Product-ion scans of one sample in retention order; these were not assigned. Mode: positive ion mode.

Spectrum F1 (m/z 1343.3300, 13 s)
Minor: 607.3223 495.1270 551.2740 679.9243 439.1465. Major: 663.2733 1325.2673.

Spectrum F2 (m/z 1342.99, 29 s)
Minor: 495.2092 607.3154 551.3280 439.1609 680.0284. Major: 663.2837 1325.2480.

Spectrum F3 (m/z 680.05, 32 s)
Minor: 662.7231 661.4885 623.3482 624.3149 567.2890. Major: 663.3434.

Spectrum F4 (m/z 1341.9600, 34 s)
Minor: 1221.3669. Major: 1313.1951 1172.6855 1306.7390 936.8435 1287.2947 1223.2949 1304.4694 841.7058 1058.1521.

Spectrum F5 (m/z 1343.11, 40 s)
Minor: 607.3594 551.3142 495.2740 439.2479 679.9064 383.0918. Major: 663.3578 1325.2454.

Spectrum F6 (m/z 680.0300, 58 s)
Minor: 623.2476 661.3812 660.7275 624.4005. Major: 663.2169.

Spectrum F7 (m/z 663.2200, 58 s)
Minor: 495.1806 550.4709. Major: 607.4489 551.3116 606.8426.

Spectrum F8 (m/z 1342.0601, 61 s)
Major: 1287.4932 663.4814 1024.8462 495.2594 1136.5331 606.7250 678.6339 1306.7217 1177.6799 977.9022.

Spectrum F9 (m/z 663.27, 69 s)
Minor: 495.2181. Major: 607.4484 551.1576 606.8472.

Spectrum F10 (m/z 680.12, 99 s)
Minor: 662.5914 661.3148 623.3227 567.1830 624.3574. Major: 663.3187.

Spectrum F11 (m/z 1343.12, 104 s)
Minor: 607.2815 551.2629 495.2246 439.2295 679.8452 1324.7632 383.2033. Major: 663.3526 1325.3770.

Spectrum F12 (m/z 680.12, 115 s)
Minor: 623.3710 661.3956. Major: 663.2682.

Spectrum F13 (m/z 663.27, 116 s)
Minor: 606.6022. Major: 607.3884 551.2572.

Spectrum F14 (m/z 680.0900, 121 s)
Minor: 661.2910 662.5001 623.2926 622.6364 624.2504 619.1960. Major: 663.3516.

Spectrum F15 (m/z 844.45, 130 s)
Minor: 826.4926 550.7999 313.2120 809.6747. Major: 551.5933 827.5197 571.3108 825.6046 549.4805 577.4727.

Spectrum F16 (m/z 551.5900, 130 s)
Minor: 247.1428 221.0065 165.1105 297.2953 240.2583 266.0936 313.2388 211.1356 266.7051. Major: 239.0026.

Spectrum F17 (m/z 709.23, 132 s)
Minor: 549.3776 617.3788 361.2969 255.1733 343.2461. Major: 565.3159 547.4177 691.4620 217.1494 616.3201.

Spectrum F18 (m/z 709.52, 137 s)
Minor: 616.3196 617.3987 566.4272 343.1815 549.5313 564.8022. Major: 547.3290 565.4084 217.1167 691.5623.

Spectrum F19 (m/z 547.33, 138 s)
Minor: 463.9360 411.1929 491.3986 275.2969. Major: 217.1260 343.1613 529.3365 425.3083 403.3455 183.1378.

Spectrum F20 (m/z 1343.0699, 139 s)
Minor: 607.3615 551.2296 495.2758 1324.6224 439.2647 679.7484. Major: 663.2725 1325.2825.

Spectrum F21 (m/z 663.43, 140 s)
Minor: 608.3208 552.2302 495.2709. Major: 607.2546 551.2162.

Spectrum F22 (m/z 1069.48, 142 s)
Minor: 1035.4203 852.1340 1050.1646 990.6310 808.8650 980.0917. Major: 664.4034 665.5044 663.3279 552.2250.

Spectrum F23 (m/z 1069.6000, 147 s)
Minor: 681.4152. Major: 664.5236 663.3283 405.3965 836.6191 1018.1628 857.9045 665.6136 1023.7410 1049.9744.

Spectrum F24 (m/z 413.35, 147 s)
Minor: 302.1847 188.9687 170.9682. Major: 301.1151.

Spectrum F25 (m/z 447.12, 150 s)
Minor: 140.9078 274.7574 288.2270. Major: 149.0013 166.9373 306.9574.

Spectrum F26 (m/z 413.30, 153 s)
Minor: 302.2030 189.0114 170.9259. Major: 301.1241.

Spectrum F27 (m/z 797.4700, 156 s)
Minor: 542.4464 303.3106 578.8635 283.3551 709.5917 523.5106 779.1911 469.3297 227.2458. Major: 541.4747.

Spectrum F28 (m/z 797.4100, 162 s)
Minor: 795.7055 709.7758 285.2693 523.5115 303.0665 283.3047 540.8209 625.4162. Major: 541.4757 542.4514.

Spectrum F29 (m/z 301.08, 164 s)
Minor: 172.0157 189.9661. Major: 170.9584 189.0041.

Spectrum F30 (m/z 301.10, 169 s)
Minor: 189.8887 172.0394. Major: 170.9685 188.8971.

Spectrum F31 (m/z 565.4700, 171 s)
Minor: 327.2754 299.2443 547.4355 283.2820 311.3719. Major: 309.3140 281.2946 310.3384 282.2593.

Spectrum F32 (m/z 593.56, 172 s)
Minor: 327.2583 311.2919 575.5709. Major: 309.3120 310.2934.

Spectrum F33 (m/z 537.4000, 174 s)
Minor: 299.2173 309.2871 253.2254 310.3558 519.4332 254.2266 283.3194 300.2940. Major: 281.2526 282.2536.

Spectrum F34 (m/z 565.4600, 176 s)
Minor: 327.2572 299.2647 547.5300 311.3754. Major: 309.2779 281.2523 282.2734 310.2838.

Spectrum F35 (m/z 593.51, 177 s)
Minor: 327.2758 575.5048. Major: 309.3062 310.3100.

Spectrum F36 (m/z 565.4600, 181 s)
Minor: 327.2634 299.2362 547.4142 283.2474 311.2443 548.5363. Major: 309.3132 281.2760 310.2879 282.3141.

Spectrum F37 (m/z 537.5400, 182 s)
Minor: 299.2639 309.3317 253.1678 520.4553 519.4677 310.3293 283.2559 254.2369. Major: 281.2764 282.2691.

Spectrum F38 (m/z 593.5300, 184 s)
Minor: 327.2633 575.4937 311.3359. Major: 309.3238 310.3136.

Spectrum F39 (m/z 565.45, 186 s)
Minor: 327.2442 299.2271 547.4766 311.3114 283.3234 548.4266. Major: 309.2831 281.2425 310.2829 282.2724.

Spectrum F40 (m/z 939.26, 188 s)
Minor: 630.2964 907.2935 662.1684 853.4282 575.2660. Major: 629.1794 661.1978 660.2787 574.2503 852.3931.

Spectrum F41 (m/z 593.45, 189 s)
Minor: 327.2521 575.4941 311.2827. Major: 309.3201 310.2848.

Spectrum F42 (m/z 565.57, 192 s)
Minor: 327.2734 299.3015 547.4771 311.3511 283.2142 328.3782. Major: 309.3443 281.2300 310.2867 282.2441.

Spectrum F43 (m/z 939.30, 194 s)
Minor: 662.2690 821.4886 633.2247. Major: 629.2130 661.1994 660.3322 630.2289 574.2096 907.2924 852.3653.

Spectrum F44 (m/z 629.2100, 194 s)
Minor: 602.2007 598.3040 597.2484 525.3104 585.2817 611.2249. Major: 601.1929.

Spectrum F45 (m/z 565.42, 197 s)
Minor: 327.2867 299.3259 547.4433 283.2741 548.4958. Major: 309.2925 281.3022 310.3126 282.2745.

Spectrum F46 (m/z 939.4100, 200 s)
Minor: 574.2663 662.1356 907.3057 852.3443 821.3655 909.2589. Major: 629.1917 661.1809 630.1904 660.3150.

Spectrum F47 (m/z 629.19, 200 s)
Minor: 598.2568 597.2084 525.2452 611.2415. Major: 601.1943 602.3071.

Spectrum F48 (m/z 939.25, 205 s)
Minor: 907.3380 630.2412 574.2446 821.4358 852.4221 662.0962 543.2838. Major: 629.1929 661.2162 660.3445.

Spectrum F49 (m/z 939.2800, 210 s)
Minor: 630.2059 660.2094 574.2966 821.3685 852.4042 662.2288 543.2097. Major: 629.1793 661.1748 907.2746.

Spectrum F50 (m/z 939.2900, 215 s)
Minor: 660.2436 821.4027 630.3120 574.2261 662.2136 852.4152 601.2538. Major: 629.2329 661.1398 907.3026.

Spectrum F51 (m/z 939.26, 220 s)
Minor: 660.3380 630.2264 821.4053 574.1944 662.1632 852.4096 543.2639. Major: 629.1988 661.1865 907.2596.

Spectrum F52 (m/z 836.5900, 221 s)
Minor: 284.2776 281.2422 309.2130 311.3163. Major: 283.1666.

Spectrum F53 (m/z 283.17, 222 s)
Major: 95.0380 97.0145 109.0399 121.1185 80.9758 83.0202 123.1050 135.1581 92.9819 110.9685.

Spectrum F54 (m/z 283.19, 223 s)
Major: 95.1199 96.9740 121.1332 149.1481 109.0229 135.1623 80.9796 83.0634 93.0026 78.9657.

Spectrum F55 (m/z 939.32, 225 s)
Minor: 821.4501 660.4067 630.2516 574.2443 662.1495 852.4177 543.2005. Major: 629.2289 661.1653 907.2510.

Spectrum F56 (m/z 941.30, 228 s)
Minor: 631.2388 908.2941 821.4648 660.2520 822.4793. Major: 629.2070 661.2187 630.2300 907.2761 662.1533.

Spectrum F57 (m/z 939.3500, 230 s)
Minor: 907.2468 821.4286 660.1715 630.2182 643.1774 574.2554 662.1219 543.1868. Major: 629.2234 661.1456.

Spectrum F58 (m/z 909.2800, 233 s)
Minor: 891.2823 614.3284. Major: 613.1754 629.2315 630.2186 631.1745.

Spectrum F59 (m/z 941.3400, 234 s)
Minor: 821.4410 908.3162 660.1724 643.2000. Major: 629.2092 661.2019 630.2260 907.2513 662.1722 631.2127.

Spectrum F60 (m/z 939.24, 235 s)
Minor: 660.3569 821.4285 643.2274 574.2527 543.1896 852.4581 630.2715. Major: 629.2596 661.1630 907.2567.

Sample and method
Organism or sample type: Ostreococcus marinus
Mass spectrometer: LTQ XL
Preparation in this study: Total lipid extracts of phytoplankton cultures analysed by LC-MS on an LTQ XL in positive ion mode.
Run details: method: LTQ XL, positive mode; extract: total lipid extract
Project: Eukaryotic marine phytoplankton cultures total lipid extracts positive mode
Keywords: intact polar lipids, eukaryotic marine phytoplankton, phytoplankton cultures, lipids
